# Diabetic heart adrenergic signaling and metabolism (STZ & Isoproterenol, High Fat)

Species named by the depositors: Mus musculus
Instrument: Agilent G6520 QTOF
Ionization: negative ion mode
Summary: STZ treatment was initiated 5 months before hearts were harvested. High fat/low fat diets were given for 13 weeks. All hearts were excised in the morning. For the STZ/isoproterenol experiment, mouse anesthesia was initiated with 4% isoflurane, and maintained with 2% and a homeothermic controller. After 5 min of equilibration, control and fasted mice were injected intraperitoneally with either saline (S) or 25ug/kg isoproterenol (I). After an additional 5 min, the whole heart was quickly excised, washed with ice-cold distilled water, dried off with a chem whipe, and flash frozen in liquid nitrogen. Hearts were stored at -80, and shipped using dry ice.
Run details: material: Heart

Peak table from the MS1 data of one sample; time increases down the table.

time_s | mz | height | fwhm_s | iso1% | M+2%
1156 | 418.239 | 5.8e2 | 11 | - | -
1156 | 365.226 | 5.8e2 | 42 | - | -
1156 | 1010.014 | 5.6e2 | 9 | - | -
1157 | 325.021 | 1.1e3 | 38 | - | -
1157 | 176.047 | 7.8e2 | 16 | - | -
1157 | 822.104 | 7.5e2 | 11 | - | -
1157 | 491.267 | 6.5e2 | 15 | - | -
1157 | 276.936 | 5.6e2 | 16 | - | -
1158 | 255.089 | 6.9e2 | 8 | - | -
1159 | 207.016 | 8.5e2 | 15 | - | -
1159 | 290.914 | 7.7e2 | 8 | - | -
1159 | 311.910 | 7.6e2 | 7 | - | -
1159 | 260.922 | 7.4e2 | 17 | - | -
1159 | 448.273 | 7.1e2 | 11 | - | -
1159 | 120.041 | 5.8e2 | 9 | - | -
1160 | 505.274 | 7.6e2 | 13 | - | -
1160 | 192.910 | 5.9e2 | 15 | - | -
1161 | 247.045 | 1.2e3 | 36 | - | -
1161 | 255.234 | 1.0e3 | 62 | - | -
1162 | 967.004 | 6.2e2 | 35 | - | -
1163 | 1017.958 | 8.3e2 | 12 | - | -
1163 | 176.043 | 7.5e2 | 7 | - | -
1163 | 515.287 | 6.1e2 | 9 | - | -
1163 | 617.346 | 6.1e2 | 27 | - | -
1164 | 273.884 | 9.4e2 | 26 | - | -
1164 | 136.892 | 7.6e2 | 41 | - | -
1164 | 474.840 | 6.4e2 | 12 | - | -
1165 | 488.286 | 1.1e3 | 86 | - | -
1165 | 350.860 | 9.6e2 | 13 | - | -
1165 | 314.905 | 7.7e2 | 37 | - | -
1165 | 686.100 | 7.2e2 | 10 | - | -
1165 | 504.299 | 6.6e2 | 20 | - | -
1165 | 299.817 | 5.6e2 | 12 | - | -
1166 | 195.907 | 1.1e3 | 44 | - | -
1166 | 348.911 | 1.1e3 | 6 | - | -
1166 | 216.910 | 8.1e2 | 7 | - | -
1166 | 475.295 | 6.8e2 | 10 | - | -
1166 | 276.928 | 6.0e2 | 5 | - | -
1166 | 613.897 | 5.7e2 | 49 | - | -
1167 | 515.283 | 6.8e2 | 30 | - | -
1167 | 219.844 | 5.6e2 | 34 | - | -
1169 | 416.271 | 7.9e2 | 34 | - | -
1170 | 365.920 | 9.6e2 | 10 | - | -
1170 | 294.893 | 9.4e2 | 32 | - | -
1170 | 216.914 | 7.0e2 | 11 | - | -
1170 | 397.866 | 5.7e2 | 12 | - | -
1171 | 390.255 | 1.2e3 | 60 | - | -
1171 | 444.904 | 9.6e2 | 11 | 32 | -
1171 | 367.921 | 8.2e2 | 9 | - | -
1171 | 368.919 | 7.2e2 | 10 | - | -
1171 | 380.905 | 6.0e2 | 16 | - | -
1172 | 473.283 | 8.3e2 | 15 | - | -
1172 | 477.269 | 7.2e2 | 20 | - | -
1173 | 290.939 | 1.2e3 | 9 | - | -
1173 | 197.958 | 1.2e3 | 9 | - | -
1173 | 199.955 | 7.4e2 | 14 | - | -
1173 | 188.940 | 6.7e2 | 17 | - | -
1174 | 338.894 | 7.7e2 | 15 | - | -
1174 | 1010.005 | 7.1e2 | 168 | - | -
1174 | 88.989 | 6.8e2 | 9 | - | -
1174 | 505.280 | 6.1e2 | 32 | - | -
1175 | 459.308 | 7.8e2 | 50 | - | -
1175 | 192.960 | 7.3e2 | 16 | - | -
1175 | 138.940 | 6.7e2 | 19 | - | -
1176 | 530.319 | 6.3e2 | 13 | - | -
1177 | 503.278 | 1.2e3 | 162 | - | -
1177 | 330.920 | 7.7e2 | 28 | - | -
1177 | 455.101 | 7.3e2 | 13 | - | -
1178 | 991.954 | 5.8e2 | 56 | - | -
1178 | 432.265 | 5.7e2 | 29 | - | -
1179 | 59.015 | 7.5e2 | 12 | - | -
1179 | 350.865 | 6.9e2 | 10 | - | -
1180 | 297.824 | 1.0e3 | 16 | - | -
1180 | 435.280 | 1.0e3 | 12 | - | -
1180 | 233.061 | 9.6e2 | 12 | - | -
1180 | 673.362 | 6.0e2 | 8 | - | -
1180 | 364.242 | 5.8e2 | 8 | - | -
1181 | 297.822 | 1.0e3 | 10 | - | -
1181 | 473.280 | 9.2e2 | 57 | - | -
1181 | 299.820 | 7.5e2 | 15 | - | -
1181 | 211.078 | 6.7e2 | 57 | - | -
1181 | 475.297 | 6.4e2 | 17 | - | -
1181 | 465.256 | 6.1e2 | 13 | - | -
1182 | 416.268 | 7.5e2 | 16 | - | -
1183 | 450.308 | 6.9e2 | 13 | - | -
1183 | 565.316 | 5.7e2 | 11 | - | -
1184 | 176.046 | 1.0e3 | 110 | - | -
1184 | 365.899 | 7.6e2 | 11 | - | -
1185 | 448.275 | 6.0e2 | 57 | - | -
1186 | 116.960 | 1.3e3 | 31 | - | -
1186 | 325.025 | 1.0e3 | 9 | - | -
1186 | 275.108 | 6.2e2 | 7 | - | -
1188 | 530.322 | 6.1e2 | 22 | - | -
1188 | 345.088 | 5.9e2 | 25 | - | -
1189 | 462.274 | 1.2e3 | 97 | - | -
1189 | 424.032 | 9.9e2 | 11 | - | -
1189 | 134.047 | 8.8e2 | 10 | - | -
1190 | 247.045 | 1.0e3 | 50 | - | -
1190 | 290.907 | 9.7e2 | 13 | - | -
1190 | 338.898 | 6.6e2 | 14 | - | -
1191 | 502.009 | 8.6e2 | 9 | - | -
1191 | 174.062 | 6.5e2 | 10 | - | -
1191 | 465.246 | 6.2e2 | 18 | - | -
1191 | 195.032 | 6.0e2 | 24 | - | -
1192 | 419.033 | 6.8e2 | 8 | - | -
1193 | 273.886 | 8.2e2 | 9 | - | -
1193 | 276.933 | 5.7e2 | 5 | - | -
1194 | 582.363 | 5.7e2 | 16 | - | -
1195 | 442.867 | 5.9e2 | 30 | - | -
1195 | 365.899 | 5.6e2 | 6 | - | -
1196 | 311.905 | 1.2e3 | 36 | - | -
1196 | 197.810 | 6.7e2 | 52 | - | -
1197 | 235.924 | 9.9e2 | 24 | - | -
1197 | 314.903 | 7.5e2 | 15 | - | -
1197 | 440.878 | 6.5e2 | 13 | - | -
1198 | 459.311 | 6.3e2 | 6 | - | -
1198 | 397.864 | 6.0e2 | 23 | - | -
1199 | 581.373 | 7.4e2 | 9 | - | -
1199 | 364.237 | 6.1e2 | 27 | - | -
1199 | 313.911 | 5.9e2 | 11 | - | -
1201 | 325.022 | 1.1e3 | 28 | - | -
1201 | 263.003 | 1.0e3 | 14 | - | -
1201 | 477.274 | 8.4e2 | 22 | - | -
1201 | 215.915 | 6.6e2 | 21 | - | -
1201 | 278.154 | 6.3e2 | 46 | - | -
1201 | 419.274 | 6.1e2 | 14 | - | -
1203 | 290.909 | 9.3e2 | 8 | - | -
1203 | 475.302 | 5.9e2 | 12 | - | -
1203 | 365.228 | 5.6e2 | 12 | - | -
1205 | 435.285 | 1.1e3 | 79 | - | -
1205 | 517.276 | 5.6e2 | 18 | - | -
1206 | 432.269 | 6.4e2 | 15 | - | -
1206 | 141.017 | 5.8e2 | 12 | - | -
1207 | 197.959 | 7.6e2 | 47 | - | -
1208 | 397.868 | 5.7e2 | 6 | - | -
1209 | 255.233 | 1.3e3 | 48 | - | -
1210 | 337.898 | 1.1e3 | 9 | - | -
1210 | 255.236 | 1.1e3 | 13 | - | -
1210 | 138.940 | 7.4e2 | 13 | - | -
1210 | 136.892 | 6.6e2 | 16 | - | -
1210 | 515.279 | 5.8e2 | 7 | - | -
1211 | 318.886 | 6.7e2 | 56 | - | -
1211 | 146.028 | 5.7e2 | 6 | - | -
1212 | 290.911 | 8.0e2 | 6 | - | -
1212 | 711.940 | 8.0e2 | 112 | - | -
1212 | 299.821 | 7.8e2 | 85 | - | -
1212 | 459.306 | 5.8e2 | 22 | - | -
1213 | 450.312 | 8.3e2 | 50 | - | -
1214 | 176.899 | 8.7e2 | 4 | - | -
1214 | 477.270 | 8.2e2 | 29 | - | -
1214 | 216.916 | 6.6e2 | 21 | - | -
1216 | 337.902 | 1.1e3 | 11 | - | -
1216 | 283.265 | 9.1e2 | 51 | - | -
1216 | 255.823 | 7.7e2 | 13 | - | -
1217 | 338.895 | 1.1e3 | 43 | - | -
1218 | 476.330 | 7.7e2 | 41 | - | -
1218 | 444.243 | 7.4e2 | 53 | - | -
1219 | 390.254 | 1.0e3 | 73 | - | -
1219 | 938.997 | 8.8e2 | 191 | - | -
1220 | 515.288 | 7.0e2 | 25 | - | -
1220 | 276.935 | 5.9e2 | 20 | - | -
1221 | 209.935 | 1.1e3 | 107 | - | -
1221 | 491.267 | 6.4e2 | 52 | - | -
1221 | 505.276 | 6.1e2 | 7 | - | -
1222 | 442.868 | 7.3e2 | 35 | - | -
1222 | 398.864 | 6.8e2 | 18 | - | -
1222 | 395.867 | 5.9e2 | 43 | - | -
1223 | 289.911 | 1.2e3 | 74 | - | -
1223 | 235.923 | 7.7e2 | 44 | - | -
1223 | 364.239 | 7.2e2 | 32 | - | -
1226 | 116.959 | 1.3e3 | 13 | - | -
1226 | 275.108 | 6.6e2 | 38 | - | -
1226 | 215.915 | 6.2e2 | 13 | - | -
1227 | 1017.962 | 5.8e2 | 63 | - | -
1228 | 314.907 | 9.7e2 | 54 | - | -
1228 | 365.890 | 9.6e2 | 43 | - | -
1228 | 380.901 | 6.9e2 | 9 | - | -
1229 | 283.263 | 7.9e2 | 13 | - | -
1229 | 380.906 | 6.7e2 | 16 | - | -
1230 | 325.024 | 8.0e2 | 18 | - | -
1230 | 278.154 | 7.6e2 | 3 | - | -
1230 | 350.859 | 6.9e2 | 18 | - | -
1232 | 297.823 | 1.1e3 | 58 | - | -
1232 | 473.281 | 8.4e2 | 44 | - | -
1232 | 459.310 | 6.0e2 | 14 | - | -
1233 | 174.059 | 7.6e2 | 30 | - | -
1234 | 828.990 | 1.0e3 | 82 | - | -
1234 | 501.269 | 7.5e2 | 23 | - | -
1234 | 397.868 | 6.3e2 | 30 | - | -
1235 | 416.272 | 8.6e2 | 57 | - | -
1236 | 1009.997 | 6.0e2 | 11 | - | -
1237 | 138.940 | 1.2e3 | 13 | - | -
1239 | 440.873 | 9.3e2 | 90 | - | -
1239 | 316.886 | 6.9e2 | 9 | - | -
1240 | 462.273 | 9.8e2 | 25 | - | -
1240 | 476.337 | 7.0e2 | 19 | - | -
1241 | 515.286 | 7.6e2 | 7 | - | -
1242 | 290.907 | 1.0e3 | 34 | - | -
1242 | 215.914 | 6.0e2 | 10 | - | -
1243 | 346.879 | 6.2e2 | 5 | 67 | -
1244 | 160.843 | 8.4e2 | 14 | - | -
1244 | 491.268 | 7.8e2 | 10 | - | -
1244 | 141.018 | 7.6e2 | 17 | - | -
1244 | 247.044 | 6.3e2 | 6 | - | -
1245 | 260.919 | 9.9e2 | 44 | - | -
1245 | 423.276 | 9.3e2 | 37 | - | -
1246 | 490.294 | 5.8e2 | 12 | - | -
1247 | 505.274 | 6.3e2 | 16 | - | -
1248 | 398.860 | 6.7e2 | 16 | - | -
1249 | 420.011 | 1.2e3 | 10 | - | -
1249 | 370.873 | 1.1e3 | 7 | - | -
1250 | 440.029 | 8.1e2 | 10 | - | -
1251 | 422.011 | 7.5e2 | 7 | - | -
1252 | 488.283 | 7.8e2 | 28 | - | -
1254 | 197.957 | 7.5e2 | 24 | - | -
1254 | 441.997 | 5.9e2 | 6 | - | -
1255 | 138.939 | 8.5e2 | 74 | - | -
1255 | 276.929 | 7.7e2 | 33 | - | -
1255 | 635.362 | 5.8e2 | 29 | - | -
1256 | 416.266 | 6.7e2 | 13 | - | -
1256 | 137.937 | 5.6e2 | 11 | - | -
1257 | 177.897 | 8.3e2 | 22 | - | -
1257 | 135.895 | 7.6e2 | 19 | - | -
1257 | 450.305 | 5.8e2 | 24 | - | -
1258 | 1016.000 | 6.0e2 | 11 | - | -
1258 | 255.819 | 5.6e2 | 5 | - | -
1259 | 192.913 | 1.2e3 | 25 | - | -
1259 | 290.906 | 9.8e2 | 39 | - | -
1259 | 428.838 | 6.6e2 | 30 | - | -
1260 | 325.019 | 7.6e2 | 35 | - | -
1260 | 235.921 | 6.3e2 | 9 | - | -
1260 | 444.242 | 5.8e2 | 24 | - | -
1261 | 711.940 | 8.4e2 | 38 | - | -
1261 | 476.337 | 6.6e2 | 6 | - | -
1261 | 197.903 | 5.6e2 | 25 | - | -
1262 | 314.905 | 1.3e3 | 25 | - | -
1262 | 159.893 | 9.4e2 | 14 | - | -
1262 | 198.903 | 6.9e2 | 41 | - | -
1262 | 581.364 | 6.6e2 | 12 | - | -
1262 | 450.314 | 6.4e2 | 19 | - | -
1264 | 255.233 | 9.4e2 | 44 | - | -
1264 | 490.293 | 5.6e2 | 9 | - | -
1265 | 828.992 | 1.0e3 | 66 | - | -
1265 | 491.271 | 6.0e2 | 10 | - | -
1267 | 330.919 | 1.2e3 | 73 | - | -
1267 | 442.869 | 8.0e2 | 71 | - | -
1268 | 473.275 | 7.2e2 | 17 | - | -
1269 | 477.271 | 7.3e2 | 11 | - | -
1269 | 693.972 | 6.1e2 | 93 | - | -
1271 | 270.895 | 9.4e2 | 22 | - | -
1271 | 380.903 | 8.0e2 | 37 | - | -
1271 | 581.367 | 6.2e2 | 45 | - | -
1272 | 120.036 | 8.0e2 | 35 | - | -
1272 | 1017.963 | 5.7e2 | 147 | - | -
1273 | 501.265 | 8.0e2 | 28 | - | -
1273 | 120.040 | 7.7e2 | 18 | - | -
1274 | 370.870 | 1.3e3 | 67 | - | -
1274 | 174.059 | 8.0e2 | 52 | - | -
1276 | 289.909 | 1.1e3 | 22 | - | -
1276 | 314.910 | 1.0e3 | 9 | - | -
1276 | 434.300 | 8.4e2 | 21 | - | -
1276 | 276.934 | 6.5e2 | 17 | - | -
1276 | 188.939 | 6.4e2 | 68 | - | -
1276 | 423.278 | 6.4e2 | 13 | - | -
1276 | 235.924 | 6.1e2 | 14 | - | -
1277 | 338.897 | 1.0e3 | 58 | - | -
1277 | 141.017 | 6.1e2 | 54 | - | -
1278 | 313.908 | 7.6e2 | 57 | - | -
1278 | 192.910 | 5.7e2 | 18 | - | -
1280 | 398.867 | 7.8e2 | 11 | - | -
1280 | 275.108 | 7.7e2 | 15 | - | -
1280 | 195.032 | 6.5e2 | 9 | - | -
1281 | 477.265 | 8.2e2 | 32 | - | -
1281 | 380.907 | 7.1e2 | 34 | - | -
1281 | 230.917 | 7.0e2 | 36 | - | -
1282 | 173.076 | 6.0e2 | 54 | - | -
1282 | 146.029 | 5.7e2 | 8 | - | -
1283 | 488.283 | 8.6e2 | 44 | - | -
1284 | 247.045 | 7.9e2 | 13 | - | -
1285 | 491.263 | 6.5e2 | 10 | - | -
1285 | 1015.993 | 5.6e2 | 50 | - | -
1286 | 1122.026 | 8.3e2 | 8 | - | -
1286 | 302.927 | 6.1e2 | 21 | - | -
1286 | 316.885 | 5.7e2 | 15 | - | -
1287 | 235.922 | 6.3e2 | 10 | - | -
1288 | 398.862 | 7.1e2 | 8 | - | -
1289 | 318.886 | 1.0e3 | 49 | - | -
1290 | 268.902 | 1.1e3 | 38 | - | -
1290 | 330.918 | 9.7e2 | 43 | - | -
1290 | 313.904 | 6.4e2 | 12 | - | -
1290 | 459.308 | 5.6e2 | 17 | - | -
1291 | 365.890 | 7.7e2 | 69 | - | -
1291 | 473.280 | 7.0e2 | 21 | - | -
1291 | 276.925 | 6.9e2 | 11 | - | -
1292 | 176.901 | 1.3e3 | 7 | - | -
1293 | 447.273 | 8.8e2 | 6 | - | -
1295 | 316.880 | 5.9e2 | 5 | - | -
1296 | 189.041 | 7.2e2 | 6 | - | -
1296 | 412.823 | 5.7e2 | 16 | - | -
1297 | 283.267 | 7.4e2 | 10 | - | -
1298 | 176.044 | 9.3e2 | 21 | - | -
1299 | 503.278 | 9.4e2 | 43 | - | -
1299 | 474.843 | 8.4e2 | 54 | - | -
1299 | 177.038 | 6.3e2 | 17 | - | -
1300 | 174.061 | 8.0e2 | 14 | - | -
1300 | 416.265 | 6.1e2 | 14 | - | -
1300 | 311.903 | 9.3e2 | 9 | - | -
1300 | 316.891 | 6.1e2 | 8 | - | -
1301 | 176.046 | 9.9e2 | 40 | - | -
1301 | 711.934 | 7.8e2 | 8 | - | -
1301 | 215.914 | 6.2e2 | 13 | - | -
1301 | 456.834 | 5.7e2 | 8 | - | -
1302 | 275.220 | 1.0e3 | 63 | - | -
1302 | 276.934 | 6.9e2 | 10 | - | -
1303 | 197.905 | 6.1e2 | 39 | - | -
1304 | 283.264 | 9.7e2 | 27 | - | -
1304 | 235.925 | 6.8e2 | 17 | - | -
1304 | 408.280 | 6.0e2 | 9 | - | -
1305 | 959.981 | 7.0e2 | 9 | - | -
1306 | 380.903 | 7.2e2 | 11 | - | -
1306 | 276.929 | 6.0e2 | 8 | - | -
1306 | 208.072 | 5.6e2 | 38 | - | -
1307 | 318.884 | 9.4e2 | 20 | - | -
1307 | 270.903 | 7.8e2 | 7 | - | -
1307 | 174.058 | 7.4e2 | 17 | - | -
1307 | 435.286 | 6.6e2 | 16 | - | -
1307 | 390.253 | 6.5e2 | 49 | - | -
1308 | 290.907 | 8.9e2 | 25 | - | -
1308 | 235.923 | 8.0e2 | 17 | - | -
1308 | 462.268 | 6.4e2 | 8 | - | -
1308 | 444.242 | 5.8e2 | 25 | - | -
1309 | 447.275 | 8.4e2 | 63 | - | -
1309 | 439.874 | 7.9e2 | 7 | - | -
1309 | 157.014 | 5.8e2 | 5 | - | -
1310 | 434.294 | 8.5e2 | 24 | - | -
1311 | 176.896 | 1.1e3 | 10 | - | -
1311 | 297.825 | 8.2e2 | 18 | - | -
1311 | 316.885 | 6.1e2 | 16 | - | -
1312 | 325.019 | 7.0e2 | 18 | - | -
1313 | 474.843 | 9.0e2 | 14 | - | -
1313 | 297.822 | 9.0e2 | 9 | - | -
1313 | 141.017 | 6.9e2 | 10 | - | -
1313 | 358.879 | 5.8e2 | 12 | - | -
1314 | 603.959 | 1.1e3 | 42 | - | -
1314 | 247.046 | 8.2e2 | 36 | - | -
1314 | 423.276 | 7.3e2 | 58 | - | -
1315 | 216.913 | 6.2e2 | 12 | - | -
1315 | 412.826 | 5.6e2 | 21 | - | -
1317 | 177.036 | 6.3e2 | 14 | - | -
1318 | 289.908 | 8.4e2 | 4 | - | -
1319 | 174.060 | 6.3e2 | 16 | - | -
1319 | 462.274 | 6.1e2 | 9 | - | -
1320 | 1010.007 | 7.2e2 | 50 | - | -
1321 | 663.986 | 9.9e2 | 10 | - | -
1321 | 179.031 | 9.9e2 | 9 | - | -
1321 | 434.299 | 9.4e2 | 14 | - | -
1322 | 302.013 | 1.0e3 | 12 | - | -
1323 | 309.507 | 1.3e3 | 8 | - | -
1323 | 425.093 | 1.1e3 | 9 | - | -
1323 | 87.010 | 9.0e2 | 12 | - | -
1323 | 152.047 | 6.8e2 | 12 | - | -
1324 | 455.971 | 1.2e3 | 11 | - | -
1324 | 85.030 | 1.0e3 | 12 | - | -
1324 | 780.022 | 9.8e2 | 10 | - | -
1325 | 197.958 | 8.1e2 | 32 | - | -
1325 | 534.946 | 7.8e2 | 14 | - | -
1325 | 431.115 | 7.6e2 | 9 | - | -
1325 | 410.086 | 7.4e2 | 13 | - | -
1327 | 489.276 | 1.1e3 | 21 | - | -
1328 | 138.940 | 7.8e2 | 12 | - | -
1329 | 477.264 | 6.5e2 | 28 | - | -
1331 | 691.979 | 5.6e2 | 27 | - | -
1332 | 534.809 | 6.7e2 | 55 | - | -
1332 | 408.286 | 6.0e2 | 12 | - | -
1332 | 188.940 | 5.9e2 | 39 | - | -
1333 | 184.987 | 1.1e3 | 8 | - | -
1333 | 456.836 | 7.1e2 | 18 | - | -
1333 | 1159.992 | 5.8e2 | 20 | - | -
1334 | 578.815 | 6.5e2 | 23 | - | -
1335 | 289.911 | 8.4e2 | 14 | - | -
1335 | 197.956 | 7.7e2 | 5 | - | -
1335 | 959.970 | 7.7e2 | 45 | - | -
1335 | 518.847 | 6.0e2 | 10 | - | -
1335 | 693.974 | 5.9e2 | 30 | - | -
1336 | 195.909 | 8.7e2 | 13 | - | -
1336 | 439.876 | 7.3e2 | 100 | - | -
1337 | 176.896 | 9.9e2 | 22 | - | -
1337 | 365.887 | 7.2e2 | 18 | - | -
1337 | 488.286 | 6.9e2 | 15 | - | -
1338 | 176.981 | 8.0e2 | 30 | - | -
1339 | 352.859 | 1.2e3 | 60 | - | -
1339 | 152.986 | 6.1e2 | 11 | - | -
1340 | 397.866 | 1.1e3 | 18 | - | -
1340 | 313.908 | 6.8e2 | 31 | - | -
1341 | 230.916 | 8.7e2 | 55 | - | -
1341 | 434.299 | 7.8e2 | 13 | - | -
1342 | 120.038 | 6.8e2 | 73 | - | -
1343 | 132.932 | 5.6e2 | 8 | - | -
1344 | 330.919 | 1.2e3 | 43 | - | -
1346 | 260.921 | 1.2e3 | 33 | - | -
